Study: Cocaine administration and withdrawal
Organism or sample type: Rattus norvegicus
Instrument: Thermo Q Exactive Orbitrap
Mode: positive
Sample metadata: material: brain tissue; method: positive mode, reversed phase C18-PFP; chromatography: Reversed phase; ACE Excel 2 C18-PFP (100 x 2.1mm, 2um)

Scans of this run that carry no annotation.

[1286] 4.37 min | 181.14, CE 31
MZ,RA %
132.08,2.8
133.17,65.0
134.14,100.0
135.10,28.3
136.19,2.5
148.96,22.0
162.01,4.2
163.04,5.7

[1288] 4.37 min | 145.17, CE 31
MZ,RA %
85.09,100.0
86.12,6.3
99.12,4.5
103.10,4.9
127.04,54.9

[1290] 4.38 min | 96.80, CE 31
MZ,RA %
53.47,5.7
55.21,100.0
56.99,10.2
69.03,93.4
79.01,56.0
97.09,17.2

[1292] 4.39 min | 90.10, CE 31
MZ,RA %
61.01,19.8
61.97,60.1
72.03,100.0
73.13,3.5
90.16,4.5

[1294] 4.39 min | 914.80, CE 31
MZ,RA %
508.12,9.6
542.36,10.9
637.16,12.3
751.55,8.7
769.42,8.6
777.25,14.8
779.86,9.1
793.06,18.8
795.48,11.4
798.02,8.3
798.77,35.3
799.58,18.9
801.76,32.2
803.55,14.5
804.63,9.0
807.68,9.5
833.01,16.6
845.80,12.7
854.87,9.1
858.06,14.9
870.45,95.8
871.39,20.0
878.01,12.3
884.17,15.7
885.40,10.2
891.41,11.0
895.31,34.6
896.07,45.3
897.33,55.6
898.13,10.0
898.93,20.3
899.57,13.9
900.38,20.3
902.77,18.0
913.10,100.0
914.56,10.1

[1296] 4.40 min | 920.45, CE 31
MZ,RA %
523.43,32.8
542.28,21.3
583.84,18.0
650.34,37.7
679.33,22.0
697.47,20.8
722.36,21.4
738.33,19.2
795.28,45.7
795.93,19.3
801.08,62.4
806.53,19.0
810.33,40.6
815.70,18.7
831.47,33.5
833.99,34.2
839.15,34.8
842.67,17.3
848.14,19.4
850.07,27.4
853.08,21.8
867.08,19.6
868.01,37.6
872.71,16.6
875.37,100.0
876.50,58.5
884.72,26.1
887.34,17.5
888.49,19.7
891.44,31.4
895.25,20.0
902.70,18.9
903.89,25.3
905.74,19.0
908.52,19.5
910.82,17.3

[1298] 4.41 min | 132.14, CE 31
MZ,RA %
86.14,100.0

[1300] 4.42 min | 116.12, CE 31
MZ,RA %
70.09,100.0
84.09,5.7

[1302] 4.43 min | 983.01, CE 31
MZ,RA %
542.35,12.1
675.30,5.9
789.36,11.1
803.31,9.1
833.46,9.1
874.44,9.5
877.26,7.2
889.69,8.3
890.68,31.5
897.57,8.7
898.19,12.5
899.08,17.7
899.81,20.5
902.21,38.6
908.51,21.9
927.48,6.6
928.38,12.4
930.53,15.1
931.68,8.6
933.91,15.8
937.48,100.0
938.61,17.4
939.65,60.8
945.15,10.1
946.22,8.2
947.55,14.3
954.66,10.8
962.01,23.1
963.31,10.9
964.26,17.3
965.37,24.1
966.26,10.1
967.34,5.9
968.09,7.1
970.17,6.3
972.52,10.5

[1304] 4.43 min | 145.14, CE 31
MZ,RA %
85.10,100.0
86.14,6.2
99.15,4.1
103.05,5.6
117.06,2.3
127.05,54.5

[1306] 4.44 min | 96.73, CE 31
MZ,RA %
55.16,52.2
69.08,100.0
79.05,14.3
82.32,2.4
97.02,8.0

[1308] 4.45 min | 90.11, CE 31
MZ,RA %
58.18,2.5
60.64,17.0
61.30,20.7
62.01,77.9
72.07,100.0
73.02,9.8
